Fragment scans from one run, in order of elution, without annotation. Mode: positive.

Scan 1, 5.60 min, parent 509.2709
(85.0258; 12) (144.9522; 11) (146.1923; 8) (156.0299; 10) (164.9088; 10) (185.0369; 10) (265.0376; 9) (280.8330; 7) (335.0283; 9) (335.1884; 14) (337.1019; 9) (348.2220; 8) (369.8174; 10) (390.0891; 10) (392.2003; 9) (394.8858; 10) (405.1553; 9) (412.7047; 8) (438.1562; 10) (457.0978; 10) (473.2177; 9) (509.2698; 100)

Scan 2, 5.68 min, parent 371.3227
(95.0758; 11) (99.0641; 10) (111.0706; 7) (111.1062; 11) (121.0951; 10) (152.1457; 10) (152.9560; 10) (177.0888; 10) (182.1000; 9) (183.0832; 8) (183.8560; 9) (186.8195; 7) (200.8469; 7) (229.1169; 10) (254.1070; 8) (267.1941; 8) (268.2587; 100) (269.2607; 25) (325.1039; 9) (327.1574; 9) (345.1277; 7) (353.0461; 10)

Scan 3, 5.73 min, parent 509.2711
(82.0456; 9) (116.0447; 10) (121.0885; 9) (161.0510; 8) (170.8223; 10) (174.0568; 9) (185.0303; 8) (191.1758; 9) (231.9753; 7) (240.0991; 10) (268.0330; 7) (285.8488; 9) (290.9905; 8) (312.1209; 10) (324.8887; 9) (328.8083; 8) (337.1075; 9) (347.2172; 8) (377.8578; 10) (439.7632; 8) (442.7113; 9) (509.2668; 100)

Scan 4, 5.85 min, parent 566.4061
(130.0722; 13) (144.0894; 14) (145.0887; 13) (227.8669; 18) (236.1437; 79) (237.1458; 32) (249.7998; 16) (288.2065; 13) (331.2568; 47) (331.2968; 17) (359.1720; 13) (420.9474; 13) (435.3185; 13) (471.9644; 13) (479.3367; 13) (493.0406; 14) (509.3613; 15) (522.4176; 14) (546.3802; 15) (548.3898; 24) (549.3892; 22) (566.4036; 100)

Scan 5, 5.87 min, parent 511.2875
(136.9215; 6) (161.1219; 7) (167.0835; 8) (209.0690; 9) (214.1411; 6) (217.1832; 8) (249.1501; 8) (263.1189; 6) (264.1292; 9) (267.1976; 6) (270.9804; 8) (274.1178; 6) (283.1734; 8) (312.8840; 7) (318.8690; 8) (321.1093; 7) (329.1635; 7) (339.0979; 8) (360.1676; 7) (440.9486; 8) (451.0872; 7) (511.2858; 100)

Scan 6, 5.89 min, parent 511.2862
(82.9288; 12) (96.0733; 9) (104.0994; 17) (105.0550; 8) (113.0532; 9) (126.9353; 14) (127.9385; 10) (181.0714; 11) (238.0523; 12) (260.9435; 11) (272.1334; 9) (279.0405; 8) (343.0776; 12) (343.1697; 8) (352.1692; 8) (358.7994; 8) (366.2443; 9) (393.2563; 8) (461.4989; 9) (494.1229; 8) (504.6823; 11) (511.2889; 100)

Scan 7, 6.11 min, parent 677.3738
(146.0506; 13) (168.0253; 11) (184.0610; 13) (240.2384; 13) (310.0282; 12) (313.2638; 14) (316.2758; 16) (332.6530; 11) (342.1614; 14) (365.1191; 13) (373.2355; 11) (398.4810; 12) (485.1846; 13) (546.7198; 12) (561.3049; 17) (565.1062; 11) (583.2636; 11) (588.6240; 12) (640.3182; 11) (653.6363; 11) (675.3109; 11) (677.3749; 100)

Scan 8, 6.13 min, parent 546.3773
(81.0529; 9) (109.0870; 12) (129.0743; 9) (138.9131; 9) (168.1026; 9) (183.1022; 9) (184.0660; 22) (184.1123; 10) (214.9827; 10) (236.1469; 25) (236.7383; 10) (237.1483; 11) (316.1521; 10) (321.1235; 10) (370.7932; 10) (372.8593; 9) (410.0379; 11) (441.2856; 12) (447.0011; 9) (543.1422; 9) (543.3693; 9) (546.3762; 100)

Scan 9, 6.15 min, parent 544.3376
(104.0945; 25) (105.0571; 12) (124.9914; 12) (138.9013; 12) (143.0890; 12) (169.0293; 15) (184.0646; 100) (184.1021; 11) (197.0853; 12) (201.0782; 10) (218.1334; 11) (242.2853; 9) (252.8001; 12) (337.0948; 15) (357.1509; 14) (411.8936; 9) (433.8187; 15) (455.0052; 10) (456.2485; 13) (526.3225; 10) (542.3873; 9) (544.3412; 27)

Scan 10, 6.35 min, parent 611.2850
(145.0959; 11) (210.0791; 10) (301.2116; 10) (317.2097; 12) (353.1547; 12) (375.1274; 10) (386.7161; 10) (408.0416; 10) (410.8412; 13) (414.2004; 10) (443.6869; 11) (478.1214; 13) (493.2527; 11) (538.2553; 17) (538.4130; 15) (539.2566; 23) (552.2896; 10) (556.6228; 10) (567.3005; 12) (568.2893; 10) (572.4783; 11) (611.2878; 100)

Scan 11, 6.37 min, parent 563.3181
(97.1128; 8) (104.0939; 25) (104.1155; 7) (105.0997; 10) (115.0489; 10) (117.0578; 8) (165.0619; 7) (211.1030; 8) (249.1529; 8) (290.2449; 7) (291.8763; 9) (318.2015; 8) (329.1703; 8) (371.1641; 7) (382.7502; 7) (395.2135; 10) (396.8553; 7) (400.8571; 8) (432.8001; 8) (464.1027; 7) (501.2622; 8) (563.3193; 100)

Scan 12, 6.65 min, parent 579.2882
(114.9081; 9) (159.1042; 7) (165.0772; 10) (169.0781; 8) (169.2100; 9) (180.0934; 8) (184.1174; 8) (195.1044; 7) (208.0724; 8) (248.9959; 8) (265.1960; 7) (279.9440; 7) (284.8983; 7) (301.1356; 100) (302.1387; 15) (302.1918; 9) (305.7582; 8) (319.1632; 7) (357.1402; 9) (392.0976; 10) (413.0355; 7) (558.6077; 10)

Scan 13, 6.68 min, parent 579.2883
(105.0569; 13) (107.0780; 11) (133.1007; 15) (151.0173; 9) (203.1383; 9) (223.1352; 9) (225.1471; 11) (239.7481; 12) (245.0890; 12) (255.9450; 11) (283.1128; 10) (288.1625; 12) (301.1351; 100) (302.1401; 15) (315.1910; 9) (316.2153; 9) (333.2149; 14) (343.1821; 11) (353.2612; 11) (429.3004; 9) (474.2256; 9) (505.3518; 10)

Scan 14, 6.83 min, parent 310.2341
(95.0743; 12) (107.0372; 100) (107.0722; 8) (109.0393; 10) (121.0514; 7) (121.0908; 8) (147.1076; 10) (149.0532; 23) (150.0150; 9) (150.0467; 9) (151.1518; 11) (163.1043; 16) (164.1043; 8) (173.0880; 9) (181.0768; 9) (182.0733; 8) (185.1280; 8) (203.1697; 11) (207.1275; 8) (218.8599; 9) (219.1640; 14) (235.2023; 7)

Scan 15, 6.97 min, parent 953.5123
(142.9366; 15) (163.0579; 13) (185.1115; 11) (223.0876; 12) (271.1076; 17) (327.1608; 13) (337.0989; 100) (338.1047; 62) (340.8017; 11) (342.1720; 11) (347.2135; 12) (355.1595; 11) (371.2636; 12) (580.0172; 11) (639.3974; 33) (641.3994; 22) (662.8666; 13) (677.1762; 15) (732.9417; 13) (747.2780; 14) (879.0550; 14) (924.0435; 11)

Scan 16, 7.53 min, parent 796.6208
(184.0642; 100) (185.0685; 23) (196.8664; 11) (198.8574; 11) (252.1494; 10) (314.7746; 10) (367.0818; 14) (370.2537; 10) (389.1359; 10) (401.1602; 10) (428.8480; 11) (483.0415; 10) (488.6613; 10) (557.7115; 10) (582.6877; 11) (590.6660; 11) (624.5067; 10) (651.3920; 12) (679.1392; 11) (739.5989; 11) (740.0314; 12) (794.3653; 10)

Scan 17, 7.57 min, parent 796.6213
(103.0351; 13) (119.9775; 16) (126.9911; 12) (184.0629; 100) (185.0764; 14) (211.0337; 11) (226.1655; 12) (234.0297; 15) (240.1177; 12) (262.8672; 12) (272.7928; 14) (303.2331; 12) (353.2628; 15) (387.1850; 12) (393.2205; 11) (401.1877; 17) (424.6711; 14) (485.2718; 11) (500.8174; 14) (518.6189; 14) (636.1645; 13) (782.4607; 14)

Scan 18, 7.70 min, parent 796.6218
(157.0946; 12) (166.0520; 15) (184.0664; 100) (185.0662; 17) (186.0866; 15) (196.1695; 12) (196.8579; 14) (201.0724; 13) (253.1035; 15) (280.8597; 15) (316.7672; 19) (353.2592; 12) (356.1870; 13) (370.7202; 13) (372.7382; 14) (383.1706; 12) (388.8063; 18) (431.1148; 14) (470.2516; 12) (475.6778; 14) (545.2518; 14) (661.1589; 18)

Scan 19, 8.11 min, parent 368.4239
(85.0846; 11) (101.0510; 13) (106.0621; 12) (132.0045; 6) (149.0718; 9) (164.9166; 5) (181.0769; 11) (222.0826; 13) (254.1168; 11) (257.0598; 15) (257.2893; 9) (264.0808; 12) (292.1179; 10) (304.0718; 7) (310.2979; 8) (324.3187; 7) (328.1725; 7) (346.3293; 8) (368.4223; 100)

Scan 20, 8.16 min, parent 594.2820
(107.0719; 18) (133.0894; 28) (145.0505; 20) (145.1104; 23) (183.1211; 29) (198.8631; 26) (255.1700; 20) (281.0099; 20) (309.2902; 18) (315.1774; 18) (316.1098; 25) (363.2149; 18) (384.6823; 22) (451.2605; 20) (480.2932; 18) (492.2469; 33) (532.2262; 23) (533.2527; 100) (534.2637; 27) (591.2487; 49) (592.3003; 21) (594.2795; 63)

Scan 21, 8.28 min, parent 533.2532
(198.8548; 48) (314.7895; 44) (363.2114; 50) (402.7907; 47) (433.1942; 45) (447.2162; 45) (452.5031; 78) (461.2176; 43) (464.2966; 43) (469.2140; 45) (472.2158; 55) (475.2401; 43) (488.9582; 61) (490.4098; 43) (506.2338; 45) (507.2762; 69) (508.2649; 47) (515.2396; 83) (516.2380; 94) (521.3915; 45) (531.3887; 96) (533.2574; 100)

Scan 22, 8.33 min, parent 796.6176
(124.9874; 11) (174.0098; 9) (184.0656; 100) (185.0705; 21) (196.8496; 11) (230.1323; 10) (258.8125; 11) (260.2600; 13) (284.1175; 13) (322.1717; 8) (350.3548; 8) (361.2398; 10) (370.7358; 10) (502.2514; 11) (512.5997; 13) (516.2653; 9) (519.2507; 12) (534.5363; 8) (561.5865; 10) (608.3384; 11) (780.0783; 8) (793.5771; 10)

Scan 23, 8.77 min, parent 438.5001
(93.0535; 9) (106.0682; 10) (112.9877; 14) (125.0719; 15) (126.9196; 11) (130.9923; 9) (155.0037; 6) (218.0395; 8) (250.1238; 12) (281.1366; 8) (285.1338; 6) (291.9209; 9) (294.2214; 8) (352.2066; 7) (383.1009; 9) (386.6655; 6) (418.7158; 11) (431.7428; 8) (438.4991; 100)

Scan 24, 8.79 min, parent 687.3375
(72.0221; 12) (183.1050; 11) (284.2920; 10) (312.7717; 10) (315.2269; 10) (315.9544; 9) (331.1721; 10) (337.1179; 10) (371.1725; 12) (543.2120; 10) (553.2387; 16) (556.5624; 10) (580.2674; 13) (613.2994; 40) (614.3136; 15) (629.2682; 11) (641.2522; 10) (655.3151; 12) (657.3458; 13) (670.2585; 13) (671.1697; 10) (687.3386; 100)

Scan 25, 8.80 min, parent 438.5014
(107.0513; 10) (112.9920; 9) (113.9917; 8) (123.0745; 13) (156.1270; 11) (160.9555; 11) (161.0614; 12) (182.1003; 7) (186.2062; 8) (196.8665; 7) (209.0777; 9) (214.2460; 7) (216.1416; 13) (233.1035; 10) (269.1837; 10) (270.3134; 10) (271.1213; 8) (338.1617; 12) (401.0769; 9) (401.2560; 8) (427.2072; 12) (438.5002; 100)

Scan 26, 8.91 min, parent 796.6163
(67.0095; 13) (71.9932; 11) (124.9871; 11) (131.1445; 11) (169.0263; 11) (184.0637; 100) (185.0671; 19) (186.0782; 13) (211.0422; 10) (230.0866; 10) (232.1629; 13) (350.9348; 11) (365.2780; 11) (370.7350; 11) (387.0516; 10) (394.2891; 10) (451.2636; 13) (462.3525; 13) (546.6259; 12) (555.3141; 11) (577.1670; 10) (628.6304; 10)

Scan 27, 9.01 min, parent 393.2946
(81.0207; 13) (121.0167; 23) (122.8782; 10) (141.0559; 13) (149.0136; 100) (150.0167; 13) (150.0419; 16) (151.0175; 13) (173.1246; 10) (185.8808; 13) (213.1068; 8) (250.1078; 9) (258.8190; 7) (279.8315; 10) (321.8044; 10) (354.1980; 11) (378.1407; 9) (391.2250; 12)

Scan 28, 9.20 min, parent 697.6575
(89.0470; 11) (126.9420; 12) (147.0060; 10) (213.0864; 13) (251.0804; 11) (276.2712; 11) (279.1202; 14) (289.1288; 11) (290.9400; 10) (325.0970; 12) (351.9379; 11) (358.1332; 10) (360.3208; 100) (361.3242; 49) (362.1774; 16) (372.7326; 10) (384.6899; 10) (429.1649; 13) (463.1916; 13) (495.2725; 11) (499.2843; 13) (676.2722; 12)

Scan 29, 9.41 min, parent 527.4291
(116.8905; 14) (138.8970; 14) (140.0592; 11) (164.0934; 15) (167.0376; 15) (176.0538; 11) (184.8808; 14) (191.0143; 11) (200.0426; 11) (208.8941; 13) (214.8258; 12) (217.0577; 17) (227.1210; 14) (254.8150; 12) (271.1086; 12) (298.1564; 12) (325.8043; 12) (362.9202; 12) (441.0247; 12) (473.1759; 10) (525.2980; 10) (527.4266; 100)

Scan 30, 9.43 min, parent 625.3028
(177.1111; 7) (256.8179; 7) (293.9763; 7) (366.2335; 7) (430.9424; 7) (490.2391; 16) (491.2102; 16) (492.2107; 17) (505.2460; 7) (506.2646; 8) (518.2318; 9) (522.2670; 8) (523.2711; 16) (550.2498; 9) (551.2632; 56) (551.3474; 9) (552.2690; 26) (578.2491; 41) (579.2569; 9) (593.2795; 23) (594.2769; 14) (625.3010; 100)

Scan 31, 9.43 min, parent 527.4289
(80.9349; 12) (89.0452; 17) (111.0478; 12) (146.9942; 12) (163.0660; 15) (176.0616; 13) (187.0238; 11) (189.0192; 12) (200.8502; 12) (327.1977; 14) (337.0990; 14) (338.0998; 15) (341.0340; 11) (358.3332; 14) (376.1220; 12) (381.1933; 12) (392.9653; 12) (415.1875; 12) (438.3150; 12) (524.6195; 11) (525.1979; 13) (527.4265; 100)

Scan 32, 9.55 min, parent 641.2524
(104.0551; 10) (176.1435; 8) (209.9759; 9) (210.0479; 10) (237.0264; 9) (254.8213; 10) (291.0390; 8) (433.1616; 8) (456.2156; 8) (467.5394; 9) (472.9856; 9) (473.3013; 9) (486.3206; 9) (493.1701; 9) (577.2703; 11) (581.2328; 24) (582.2333; 11) (583.2234; 16) (605.2800; 8) (606.2830; 13) (609.2164; 13) (641.2531; 100)

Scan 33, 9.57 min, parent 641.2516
(151.0102; 9) (180.8871; 9) (184.9010; 9) (289.9036; 9) (343.1437; 10) (358.2765; 10) (470.1617; 9) (495.1839; 10) (497.1860; 10) (499.2714; 9) (519.2273; 9) (533.2645; 10) (545.2635; 9) (580.3202; 10) (581.2252; 61) (582.2302; 17) (583.2336; 10) (584.2256; 12) (605.2706; 24) (605.3038; 18) (606.2897; 13) (641.2542; 100)

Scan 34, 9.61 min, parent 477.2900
(124.0356; 70) (126.0520; 100) (147.1000; 85) (158.9514; 68) (184.8769; 78) (185.8806; 72) (189.1473; 71) (231.0469; 88) (242.0934; 93) (253.0435; 80) (253.1035; 70) (256.0025; 70) (256.2888; 91) (270.1464; 67) (284.2850; 93) (299.0556; 74) (321.1626; 70) (327.1036; 94) (337.1786; 99) (348.1776; 90) (437.1870; 67) (475.3824; 77)

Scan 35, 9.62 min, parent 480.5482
(83.0702; 11) (96.0794; 11) (137.0846; 10) (159.1072; 11) (179.0923; 11) (184.8857; 14) (196.8546; 12) (208.8846; 12) (242.2826; 12) (242.8337; 10) (248.1129; 12) (256.2580; 22) (267.2631; 11) (271.1084; 12) (271.3129; 11) (283.2642; 10) (298.3039; 10) (300.1401; 13) (314.1019; 13) (337.1017; 15) (403.0144; 13) (480.5489; 100)

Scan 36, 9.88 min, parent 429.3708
(107.0725; 18) (119.0735; 14) (121.0559; 16) (125.0445; 15) (159.1085; 14) (163.1013; 14) (165.0812; 100) (166.0872; 29) (168.0255; 15) (173.0851; 16) (174.0887; 14) (177.0848; 24) (179.0921; 13) (183.1052; 15) (187.0971; 13) (189.0819; 16) (192.1009; 24) (205.1181; 42) (213.1214; 13) (219.1320; 21) (228.1824; 13) (382.3039; 13)

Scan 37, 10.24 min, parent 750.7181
(184.0593; 14) (196.8591; 22) (234.9992; 14) (252.0497; 13) (258.8090; 17) (370.7439; 13) (372.7390; 25) (374.7304; 46) (376.7268; 32) (425.7429; 24) (427.7383; 18) (428.7032; 21) (429.7383; 30) (429.8015; 16) (430.6963; 100) (432.6962; 39) (434.6892; 20) (480.7496; 27) (483.6942; 18) (486.6571; 43) (538.6972; 15) (635.2260; 14)

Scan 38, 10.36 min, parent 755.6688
(187.1351; 15) (254.8197; 16) (256.8193; 20) (258.8123; 17) (260.2538; 13) (314.7835; 15) (316.7733; 13) (372.7328; 14) (374.7293; 22) (381.7560; 24) (430.6974; 41) (432.6930; 62) (434.6938; 28) (436.6839; 18) (485.6916; 23) (486.6669; 19) (487.6909; 24) (488.6556; 63) (490.6511; 100) (492.6523; 18) (543.6467; 23) (544.6200; 15)

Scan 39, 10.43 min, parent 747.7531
(101.0549; 16) (254.8271; 26) (256.8165; 45) (316.7724; 35) (369.7769; 45) (370.7350; 22) (372.7356; 100) (374.7317; 46) (376.7287; 23) (399.2911; 16) (423.7394; 22) (425.7444; 33) (426.7757; 20) (427.7338; 49) (428.6954; 38) (429.7447; 36) (430.6962; 72) (432.6916; 25) (476.7359; 17) (478.7412; 38) (480.7403; 21) (483.6954; 17)

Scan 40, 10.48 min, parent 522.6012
(103.9944; 16) (133.0738; 15) (140.8912; 11) (142.9307; 10) (167.0558; 13) (176.0620; 10) (186.8774; 14) (200.8450; 11) (211.0925; 10) (225.8797; 14) (233.0738; 12) (234.0065; 15) (269.1323; 12) (292.2650; 11) (327.1230; 11) (338.1042; 11) (365.1395; 10) (371.1545; 13) (473.4144; 11) (519.3676; 12) (520.5871; 24) (522.5990; 100)

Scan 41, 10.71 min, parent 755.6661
(107.0390; 17) (254.8181; 24) (256.8185; 34) (370.7357; 21) (372.7347; 38) (374.7307; 25) (375.7709; 17) (376.7312; 27) (428.6938; 22) (430.6992; 32) (432.6932; 78) (434.6888; 34) (434.7719; 18) (436.6858; 29) (485.6816; 23) (486.6568; 30) (488.6534; 100) (492.6505; 18) (492.6927; 20) (546.6051; 17) (581.9925; 16) (587.5687; 18)

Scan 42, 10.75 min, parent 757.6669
(227.1210; 12) (254.8231; 15) (256.8212; 20) (267.1170; 13) (269.0928; 14) (279.9518; 13) (372.7320; 16) (374.7268; 18) (430.6942; 27) (432.6943; 39) (434.6906; 51) (436.6917; 18) (486.6567; 21) (488.6521; 100) (492.6502; 41) (543.6635; 16) (544.4461; 14) (544.6177; 29) (545.6435; 18) (546.6174; 42) (548.6071; 24) (602.5682; 13)

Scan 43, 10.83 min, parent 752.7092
(151.0027; 15) (196.8591; 14) (231.8573; 13) (254.8180; 35) (256.8133; 20) (370.7372; 20) (371.7964; 14) (372.7336; 36) (374.7327; 43) (376.7339; 29) (428.6987; 37) (429.7387; 17) (430.6936; 80) (432.6905; 100) (433.0320; 14) (434.6898; 39) (441.0233; 13) (483.6963; 27) (485.6885; 29) (486.6561; 47) (488.6539; 37) (490.6535; 40)

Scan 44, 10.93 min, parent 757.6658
(144.0584; 17) (207.1176; 16) (244.1577; 15) (254.8211; 33) (256.8199; 17) (258.8116; 30) (312.7801; 18) (372.7360; 15) (374.7318; 32) (428.6968; 17) (430.6933; 47) (432.6894; 27) (434.6878; 53) (436.6867; 33) (485.7122; 23) (488.6515; 100) (489.7040; 27) (491.6798; 22) (543.6443; 15) (544.6122; 31) (546.6118; 39) (548.6142; 37)

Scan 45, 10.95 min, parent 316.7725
(80.9329; 69) (82.9302; 85) (91.0449; 100) (124.0777; 65) (149.0498; 78) (173.0670; 72) (176.0402; 60) (194.0869; 67) (198.8517; 51) (213.1017; 71) (218.0482; 49) (232.0997; 54) (234.1272; 73) (247.1083; 55) (255.1508; 60) (256.1221; 56) (259.0779; 68) (261.1266; 34) (279.1533; 49) (302.1266; 51) (314.9474; 55) (315.1705; 64)

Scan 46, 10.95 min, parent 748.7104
(193.0718; 14) (216.1443; 14) (256.8159; 18) (258.8156; 15) (283.8394; 15) (312.7755; 16) (314.7725; 15) (370.7374; 23) (371.7682; 17) (372.7344; 100) (374.7347; 44) (376.7254; 35) (425.7357; 64) (427.7328; 37) (428.6966; 39) (429.7288; 30) (430.6952; 75) (432.6945; 46) (482.7245; 19) (483.6955; 19) (485.7068; 16) (488.6580; 17)

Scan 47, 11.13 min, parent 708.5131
(145.0437; 11) (196.8780; 13) (233.0280; 12) (249.7284; 11) (251.1157; 11) (254.8116; 11) (256.8153; 19) (260.1421; 11) (271.1152; 11) (283.2711; 12) (371.9587; 11) (495.2649; 71) (496.2756; 18) (497.2802; 11) (551.3290; 80) (552.3351; 21) (553.3453; 14) (607.3910; 100) (608.3953; 36) (663.4547; 60) (664.4554; 50) (665.4610; 18)

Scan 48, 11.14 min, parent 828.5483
(108.0308; 5) (115.0984; 5) (124.0757; 13) (125.0588; 5) (145.9261; 5) (162.0919; 8) (164.1070; 5) (165.1058; 28) (165.1339; 5) (166.0894; 100) (167.0919; 11) (167.1430; 5) (168.0747; 9) (168.1053; 9) (169.1072; 5) (198.8607; 5) (219.9169; 5) (274.8464; 6) (399.7491; 5) (459.7041; 5) (569.0178; 5) (685.4338; 5)

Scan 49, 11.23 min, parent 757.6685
(80.9331; 12) (235.8006; 11) (254.8221; 25) (256.8129; 30) (260.8060; 17) (316.7672; 19) (357.1827; 13) (370.7452; 19) (372.7348; 15) (428.6979; 12) (430.7009; 34) (432.6928; 28) (434.6930; 42) (436.6862; 13) (486.6566; 16) (487.6883; 14) (488.6521; 49) (490.6506; 100) (492.6502; 59) (544.6198; 25) (546.6148; 47) (548.6167; 16)

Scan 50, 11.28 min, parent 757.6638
(114.0534; 12) (124.0803; 14) (138.8946; 17) (256.8192; 18) (372.7315; 28) (374.7318; 23) (376.7231; 17) (428.7022; 31) (430.6966; 22) (432.6932; 51) (434.6920; 26) (436.6839; 24) (485.7033; 12) (487.7034; 12) (488.6537; 36) (489.6963; 17) (490.6533; 100) (494.6635; 15) (544.6202; 26) (545.6498; 13) (546.6148; 17) (548.6121; 21)

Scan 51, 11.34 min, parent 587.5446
(103.9956; 16) (134.0769; 16) (147.0055; 11) (147.1019; 12) (151.9932; 11) (193.0711; 14) (214.8274; 12) (218.9143; 13) (262.9245; 11) (291.1119; 16) (311.1481; 10) (319.0382; 11) (319.2158; 10) (335.1765; 14) (350.9230; 10) (370.9794; 15) (411.0090; 11) (441.3018; 12) (456.2128; 11) (472.2827; 11) (527.2061; 11) (587.5447; 100)

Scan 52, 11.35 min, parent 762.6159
(67.8962; 15) (196.8583; 16) (314.7726; 20) (316.7646; 35) (320.0936; 15) (372.7328; 28) (390.6947; 17) (428.7032; 21) (430.6916; 57) (432.6874; 65) (434.6838; 20) (436.6921; 17) (486.6551; 33) (488.6561; 40) (490.6538; 71) (526.3347; 17) (546.6126; 39) (548.6080; 100) (550.6035; 50) (552.5985; 23) (604.5695; 28) (606.5695; 50)

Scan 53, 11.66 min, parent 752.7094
(121.0932; 16) (138.8945; 17) (140.8956; 26) (198.8521; 22) (254.8141; 22) (256.8166; 25) (258.8133; 28) (286.9969; 19) (372.7354; 49) (374.7334; 27) (376.7238; 28) (380.8015; 16) (415.1849; 16) (428.6985; 25) (429.7358; 18) (430.6974; 100) (432.6925; 79) (434.6880; 50) (486.6600; 29) (488.6562; 90) (490.6552; 32) (539.6462; 18)

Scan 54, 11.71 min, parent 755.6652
(133.0751; 15) (198.0892; 15) (198.8602; 21) (228.9206; 17) (233.0173; 14) (254.8163; 24) (256.8185; 18) (372.7365; 30) (390.2487; 16) (428.6998; 28) (430.6964; 51) (432.6918; 50) (434.6889; 64) (436.6877; 20) (485.6884; 33) (486.6552; 19) (487.6909; 21) (488.6501; 100) (488.7622; 16) (544.6131; 24) (546.6044; 32) (548.6176; 20)

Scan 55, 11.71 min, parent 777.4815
(134.9946; 21) (140.0630; 19) (195.0039; 20) (196.8542; 31) (198.8586; 28) (254.8189; 34) (256.8162; 100) (312.7759; 19) (314.7703; 34) (316.7668; 31) (344.8422; 20) (370.7421; 25) (372.7336; 35) (376.7296; 22) (428.6947; 41) (430.6904; 28) (432.6906; 51) (434.6927; 26) (496.6606; 22) (548.6040; 33) (550.6087; 23) (552.5992; 28)

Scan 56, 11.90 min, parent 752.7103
(196.8612; 12) (202.0716; 13) (215.9894; 14) (254.8183; 21) (258.8116; 26) (339.7936; 16) (370.7409; 19) (372.7347; 29) (374.7346; 25) (426.7960; 12) (428.6943; 19) (429.7341; 15) (430.6956; 45) (432.6883; 100) (434.6865; 24) (483.6960; 13) (485.7121; 17) (486.6576; 14) (487.6879; 13) (488.6511; 55) (489.6904; 14) (490.6502; 22)

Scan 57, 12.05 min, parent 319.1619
(82.9287; 14) (107.0470; 18) (133.0823; 19) (143.0674; 11) (148.0780; 18) (172.0822; 14) (186.0756; 14) (213.1051; 26) (214.1088; 10) (215.0902; 10) (222.0813; 12) (236.0974; 26) (237.1072; 23) (244.1451; 11) (257.2697; 9) (260.0993; 10) (261.1102; 14) (262.1134; 14) (263.1153; 11) (278.1371; 24) (279.1288; 16) (319.1599; 100)

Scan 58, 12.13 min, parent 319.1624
(80.9404; 16) (82.9327; 24) (119.0760; 14) (149.0673; 12) (152.1070; 16) (162.1182; 15) (179.0978; 15) (198.0906; 12) (213.1068; 29) (216.0778; 11) (231.1505; 14) (237.1072; 12) (238.1057; 18) (249.1006; 12) (260.0941; 16) (261.1059; 13) (263.1455; 13) (264.1203; 12) (278.1287; 13) (281.1273; 19) (302.1448; 14) (319.1622; 100)

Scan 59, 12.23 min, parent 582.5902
(123.0701; 14) (158.8814; 15) (159.1271; 12) (162.9897; 13) (176.0606; 13) (198.8558; 12) (213.0095; 15) (216.9197; 12) (234.9098; 16) (281.2887; 34) (282.2762; 100) (283.2765; 34) (296.2744; 14) (299.3035; 18) (300.3063; 13) (300.3672; 12) (327.2047; 13) (335.1780; 15) (525.3524; 14) (529.7355; 12) (537.5355; 29) (579.5015; 19)

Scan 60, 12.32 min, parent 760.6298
(196.8543; 24) (206.8853; 26) (254.8162; 38) (256.8161; 29) (258.8159; 23) (264.8546; 17) (281.8549; 22) (310.8738; 16) (314.7756; 20) (372.7361; 33) (374.7327; 34) (428.6994; 32) (430.6980; 34) (432.6953; 24) (434.6930; 26) (436.6815; 20) (486.6530; 16) (488.6647; 35) (490.6581; 47) (546.6088; 48) (548.6179; 100) (550.6156; 21)

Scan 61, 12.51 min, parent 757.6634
(196.8573; 17) (254.8205; 20) (256.8139; 32) (258.8124; 26) (292.9238; 18) (312.7857; 23) (314.7707; 18) (341.2614; 16) (356.1912; 20) (372.7432; 21) (417.2082; 17) (428.6959; 19) (430.7007; 33) (432.6885; 43) (432.7597; 18) (436.6935; 19) (486.6545; 18) (488.6547; 56) (490.6518; 100) (544.6303; 17) (546.6150; 37) (548.6094; 18)

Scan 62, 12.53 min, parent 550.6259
(80.9349; 16) (89.0471; 12) (140.8979; 13) (176.0643; 16) (207.0849; 12) (213.1042; 11) (226.9441; 13) (227.0280; 11) (229.0032; 14) (233.0135; 13) (233.0400; 17) (254.0411; 17) (254.8158; 20) (271.3081; 15) (298.3416; 18) (300.3503; 11) (309.1298; 12) (314.7897; 12) (331.7298; 12) (332.1753; 12) (439.2937; 11) (550.6279; 100)

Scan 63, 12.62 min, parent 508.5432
(80.9331; 8) (99.0683; 8) (138.8951; 8) (147.0025; 15) (179.1028; 8) (183.2047; 8) (208.8968; 10) (214.2112; 8) (216.9111; 7) (217.0780; 8) (246.1129; 7) (254.8211; 7) (256.2638; 9) (256.8061; 9) (258.8128; 7) (265.9711; 7) (268.3007; 9) (427.2034; 7) (505.3627; 8) (506.3233; 7) (506.4665; 8) (508.5433; 100)

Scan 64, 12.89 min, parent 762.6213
(123.0524; 17) (206.8808; 16) (254.8208; 23) (256.8167; 29) (316.7661; 26) (330.8972; 17) (370.7384; 35) (374.7390; 24) (405.4081; 17) (428.7060; 23) (430.6938; 24) (432.6979; 27) (434.6953; 24) (488.6587; 31) (490.6535; 100) (490.7069; 17) (492.6767; 16) (546.6116; 51) (548.6093; 39) (550.6066; 34) (604.5744; 18) (606.5738; 21)

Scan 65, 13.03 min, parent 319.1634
(80.9330; 14) (121.0625; 12) (149.1058; 11) (150.0614; 14) (185.0848; 13) (189.1147; 13) (193.0057; 14) (212.1006; 28) (213.1065; 45) (213.2520; 12) (214.1035; 20) (214.1355; 11) (219.1300; 15) (236.1038; 12) (237.1050; 28) (250.1114; 14) (278.1397; 13) (278.1912; 14) (279.1514; 14) (280.7868; 14) (302.1476; 22) (319.1635; 100)

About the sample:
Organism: Porites
Mass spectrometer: maXis
Study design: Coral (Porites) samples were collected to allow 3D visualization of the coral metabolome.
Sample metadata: material: coral tissue
Data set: 3D Coral Metabolomics
Keywords: coral
